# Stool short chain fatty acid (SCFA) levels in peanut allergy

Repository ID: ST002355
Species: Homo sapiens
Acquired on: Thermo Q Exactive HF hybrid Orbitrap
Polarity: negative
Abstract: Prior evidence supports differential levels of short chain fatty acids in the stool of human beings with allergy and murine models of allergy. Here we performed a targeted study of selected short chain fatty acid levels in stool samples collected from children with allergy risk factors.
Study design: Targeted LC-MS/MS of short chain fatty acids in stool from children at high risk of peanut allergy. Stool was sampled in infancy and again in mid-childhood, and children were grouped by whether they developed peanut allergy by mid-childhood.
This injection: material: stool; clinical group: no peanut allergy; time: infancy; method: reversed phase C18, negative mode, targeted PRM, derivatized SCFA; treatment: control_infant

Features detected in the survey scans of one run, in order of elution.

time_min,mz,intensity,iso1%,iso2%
4.43,495.0698,5.0e3,-,-
4.44,207.9838,1.1e4,-,-
4.44,159.0848,6.0e3,-,-
4.44,418.1349,1.8e4,-,-
4.44,386.1240,7.1e3,-,-
4.44,181.0152,5.9e3,-,-
4.44,154.8976,5.4e3,-,-
4.44,269.9261,5.2e3,-,-
4.45,210.9832,7.1e3,-,-
4.45,228.9027,8.4e3,-,-
4.45,329.9373,5.3e3,-,-
4.46,172.9364,8.4e3,-,-
4.46,175.9680,6.0e3,-,-
4.46,316.9061,9.5e3,-,-
4.46,414.7897,6.3e3,-,-
4.46,191.9308,6.0e3,-,-
4.46,311.9346,6.0e3,-,-
4.46,181.8969,5.0e3,-,-
4.47,320.9038,1.3e4,-,-
4.47,159.9810,8.7e3,-,-
4.47,303.9377,6.6e3,-,-
4.47,277.9367,6.4e3,-,-
4.47,328.8946,6.2e3,-,-
4.47,186.1130,5.8e3,-,-
4.47,455.8215,5.3e3,-,-
4.47,300.0677,1.1e4,-,-
4.47,157.8712,7.6e3,-,-
4.47,171.8312,7.4e3,-,-
4.47,424.0979,6.3e3,-,-
4.47,341.9657,5.5e3,-,-
4.48,370.8865,1.0e4,-,-
4.48,320.8864,7.5e3,-,-
4.48,247.8504,6.9e3,-,-
4.48,174.0013,6.9e3,-,-
4.48,402.8550,6.2e3,-,-
4.48,204.9365,5.5e3,-,-
4.48,222.9060,8.4e3,-,-
4.48,267.0464,7.8e3,-,-
4.48,401.8854,7.2e3,-,-
4.48,158.0143,5.1e3,-,-
4.48,432.1139,7.5e3,-,-
4.48,172.9818,5.6e3,-,-
4.48,489.8713,5.1e3,-,-
4.49,333.8986,1.7e4,-,-
4.49,369.8440,6.7e3,-,-
4.49,171.0192,9.9e3,-,-
4.49,395.9615,7.6e3,-,-
4.49,155.0453,7.3e3,-,-
4.49,163.8966,7.1e3,-,-
4.49,242.8872,6.6e3,-,-
4.50,346.8020,9.2e3,-,-
4.50,306.8590,5.5e3,-,-
4.50,426.8071,5.4e3,-,-
4.51,353.8560,1.0e4,-,-
4.51,157.8715,7.3e3,-,-
4.51,286.9699,6.8e3,-,-
4.51,236.7586,6.5e3,-,-
4.51,154.8974,5.9e3,-,-
4.51,150.9335,5.6e3,-,-
4.51,421.8436,5.6e3,-,-
4.51,329.9374,5.4e3,-,-
4.51,171.1019,5.9e3,-,-
4.52,226.9003,9.2e3,-,-
4.52,162.8383,6.5e3,-,-
4.52,187.8937,5.5e3,-,-
4.52,169.0499,5.8e3,-,-
4.52,289.8904,5.7e3,-,-
4.52,204.8924,4.9e3,-,-
4.53,225.0075,1.8e4,-,-
4.53,244.9854,7.8e3,-,-
4.53,276.9221,7.0e3,-,-
4.53,255.8817,5.8e3,-,-
4.53,182.9209,4.8e3,-,-
4.53,157.8707,8.6e3,-,-
4.53,243.9262,5.0e3,-,-
4.53,200.8803,4.3e3,-,-
4.53,216.9369,9.5e3,-,-
4.53,191.9296,8.7e3,-,-
4.53,216.9091,7.2e3,-,-
4.53,402.8549,5.1e3,-,-
4.54,326.0995,2.2e4,-,-
4.54,196.9464,1.7e4,-,-
4.54,237.8974,8.2e3,-,-
4.54,174.9141,8.1e3,-,-
4.54,174.0013,7.4e3,-,-
4.54,237.0625,6.6e3,-,-
4.54,204.9365,5.9e3,-,-
4.54,291.9889,5.4e3,-,-
4.54,391.8883,4.6e3,-,-
4.55,235.8610,2.2e4,-,-
4.55,393.8497,6.9e3,-,-
4.55,449.2144,5.3e3,-,-
4.55,340.8596,5.2e3,-,-
4.55,204.9019,4.8e3,-,-
4.55,244.9477,4.7e3,-,-
4.55,248.8906,4.6e3,-,-
4.56,216.0128,7.7e3,-,-
4.56,311.9346,4.9e3,-,-
4.56,210.9621,4.3e3,-,-
4.56,157.8715,9.7e3,-,-
4.56,191.9298,6.3e3,-,-
4.56,157.0861,5.5e3,-,-
4.57,170.8701,5.1e3,-,-
4.57,385.8681,4.0e3,-,-
4.57,401.8854,8.6e3,-,-
4.57,231.8711,6.9e3,-,-
4.57,171.8311,6.8e3,-,-
4.57,392.8695,5.2e3,-,-
4.57,317.9514,5.1e3,-,-
4.57,303.9376,4.9e3,-,-
4.57,255.9183,4.2e3,-,-
4.58,195.9065,6.7e3,-,-
4.58,196.8942,6.1e3,-,-
4.58,215.9262,4.2e3,-,-
4.58,292.9870,9.1e3,-,-
4.58,247.8847,5.7e3,-,-
4.58,289.8856,4.7e3,-,-
4.58,184.0972,4.7e3,-,-
4.59,235.8628,1.6e4,-,-
4.59,438.2295,9.4e3,-,-
4.59,299.8413,6.9e3,-,-
4.59,194.9881,6.4e3,-,-
4.59,303.9321,6.0e3,-,-
4.59,237.1072,5.8e3,-,-
4.59,464.8787,5.7e3,-,-
4.59,179.0343,5.6e3,-,-
4.59,161.0447,5.3e3,-,-
4.59,158.0450,4.5e3,-,-
4.59,226.9001,9.3e3,-,-
4.59,259.9098,5.5e3,-,-
4.59,213.9183,5.5e3,-,-
4.59,373.9053,5.2e3,-,-
4.59,227.9125,5.1e3,-,-
4.59,293.0612,1.3e4,-,-
4.59,155.0305,5.1e3,-,-
4.59,369.8439,4.6e3,-,-
4.59,224.9128,4.6e3,-,-
4.59,194.9325,4.5e3,-,-
4.60,207.9839,9.2e3,-,-
4.60,426.8073,5.9e3,-,-
4.60,327.8595,5.8e3,-,-
4.60,164.0457,5.6e3,-,-
4.60,181.8969,4.0e3,-,-
4.60,235.9902,1.9e4,-,-
4.60,353.8566,9.6e3,-,-
4.60,395.1938,9.2e3,-,-
4.60,242.8872,5.0e3,-,-
4.60,328.8945,5.0e3,-,-
4.60,154.9319,4.5e3,-,-
4.61,258.0385,6.7e3,-,-
4.62,353.8569,7.7e3,-,-
4.62,170.8325,7.0e3,-,-
4.62,171.0192,6.5e3,-,-
4.62,255.8817,6.5e3,-,-
4.62,247.8504,5.6e3,-,-
4.62,239.8966,5.5e3,-,-
4.62,154.8976,4.8e3,-,-
4.62,210.9621,4.2e3,-,-
4.62,470.2524,1.1e4,-,-
4.62,226.8975,6.6e3,-,-
4.62,342.8434,6.6e3,-,-
4.62,156.9867,5.5e3,-,-
4.62,150.9336,4.8e3,-,-
4.63,346.1523,2.1e4,-,-
4.63,366.8699,5.2e3,-,-
4.63,159.0847,5.1e3,-,-
4.63,247.8848,5.0e3,-,-
4.63,249.9187,5.0e3,-,-
4.63,294.9855,5.0e3,-,-
4.63,213.9635,4.8e3,-,-
4.63,181.9168,4.2e3,-,-
4.63,180.9294,7.0e3,-,-
4.63,185.0272,6.2e3,-,-
4.63,189.0295,5.9e3,-,-
4.63,249.0300,4.7e3,-,-
4.63,179.9021,4.7e3,-,-
4.63,269.9261,4.7e3,-,-
4.64,352.1630,9.8e3,-,-
4.64,174.9965,8.2e3,-,-
4.64,222.9834,7.1e3,-,-
4.64,181.0156,6.2e3,-,-
4.64,199.0971,6.0e3,-,-
4.64,155.0453,4.5e3,-,-
4.64,163.0393,4.6e3,-,-
4.64,204.9364,4.4e3,-,-
4.65,186.1130,6.6e3,-,-
4.65,211.0972,5.3e3,-,-
4.65,303.9321,6.6e3,-,-
4.65,334.8807,6.1e3,-,-
4.65,320.8910,5.4e3,-,-
4.65,208.9733,4.4e3,-,-
4.66,320.8644,6.6e3,-,-
4.66,289.8857,6.6e3,-,-
4.66,329.9373,6.1e3,-,-
4.66,187.9338,6.0e3,-,-
4.66,198.9222,1.6e4,-,-
4.66,289.8904,4.9e3,-,-
4.66,266.8729,4.9e3,-,-
4.66,237.8878,4.8e3,-,-
4.67,333.9296,6.7e3,-,-
